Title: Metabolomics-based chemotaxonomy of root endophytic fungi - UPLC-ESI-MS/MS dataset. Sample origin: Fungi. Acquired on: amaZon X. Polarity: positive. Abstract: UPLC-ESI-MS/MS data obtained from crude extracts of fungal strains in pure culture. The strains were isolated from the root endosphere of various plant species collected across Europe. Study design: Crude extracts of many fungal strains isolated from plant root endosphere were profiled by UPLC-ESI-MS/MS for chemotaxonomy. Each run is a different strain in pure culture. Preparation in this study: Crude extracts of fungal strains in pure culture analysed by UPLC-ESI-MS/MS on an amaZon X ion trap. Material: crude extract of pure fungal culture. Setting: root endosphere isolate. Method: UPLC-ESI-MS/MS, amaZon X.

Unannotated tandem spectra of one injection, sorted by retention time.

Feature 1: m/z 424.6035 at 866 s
strong (>30%): 406.362 407.321
medium (5-30%): 296.324 350.333 351.357 405.375 408.306
weak (<5%): 360.362 396.393

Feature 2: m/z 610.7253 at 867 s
strong (>30%): 355.031
medium (5-30%): 268.947 284.971 356.005 357.005
weak (<5%): 270.897

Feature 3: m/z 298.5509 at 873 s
strong (>30%): 252.817 279.307
medium (5-30%): 132.991 139.991 147.115 171.116 175.053 177.084 181.178 183.178 184.084 184.928 186.928 201.022 214.178 255.019 261.178 262.209 262.991 270.245 280.014 280.959

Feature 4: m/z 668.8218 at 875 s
strong (>30%): 283.251 311.295 429.046 593.406
medium (5-30%): 284.287 309.308 312.280 313.365 357.285 430.004 431.042 445.135 530.527 594.274 613.317 621.312 622.331 625.278 649.308 650.620 650.921 651.319

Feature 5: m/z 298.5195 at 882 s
strong (>30%): 110.959 116.053 219.210 252.863 253.136 281.161 296.361
medium (5-30%): 109.084 141.000 141.155 189.115 208.990 225.177 233.991 237.164 240.272 268.241 269.834 278.991 279.929 280.215 281.958

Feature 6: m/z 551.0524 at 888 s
strong (>30%): 298.350 535.329
medium (5-30%): 299.310 341.275 532.378
weak (<5%): 283.118 533.403

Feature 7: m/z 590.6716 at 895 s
strong (>30%): 294.247 312.327 338.372 571.390 572.406 572.616 573.220 573.530 574.437 575.000
medium (5-30%): 255.289 265.131 283.270 284.284 295.296 297.280 310.222 313.389 324.289 383.780 461.264 570.885

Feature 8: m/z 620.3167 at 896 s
strong (>30%): 506.556 507.517 600.439
medium (5-30%): 269.233 283.276 499.390 504.541 601.441 602.514

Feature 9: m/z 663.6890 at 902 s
strong (>30%): 551.260 552.256 607.310
medium (5-30%): 283.298 405.238 489.356 490.409 495.242 496.224 497.283 608.287
weak (<5%): 255.230 284.344 543.382

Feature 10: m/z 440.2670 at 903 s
strong (>30%): 296.339 368.367 421.282
medium (5-30%): 239.119 297.348 314.386 315.226 369.313 380.359 381.391 382.405 406.366 420.145 420.419 422.324 423.322
weak (<5%): 421.848

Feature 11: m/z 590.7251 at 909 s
strong (>30%): 323.299 573.308
medium (5-30%): 241.211 324.287 335.194 572.266 572.638 573.974 574.244 575.018
weak (<5%): 312.359

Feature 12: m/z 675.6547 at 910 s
strong (>30%): 283.309 309.307 389.096 541.362 563.304 614.501 655.816 656.510 657.373 664.550
medium (5-30%): 305.119 336.110 381.254 392.316 395.209 419.069 445.502 449.233 519.237 549.231 556.289 632.347
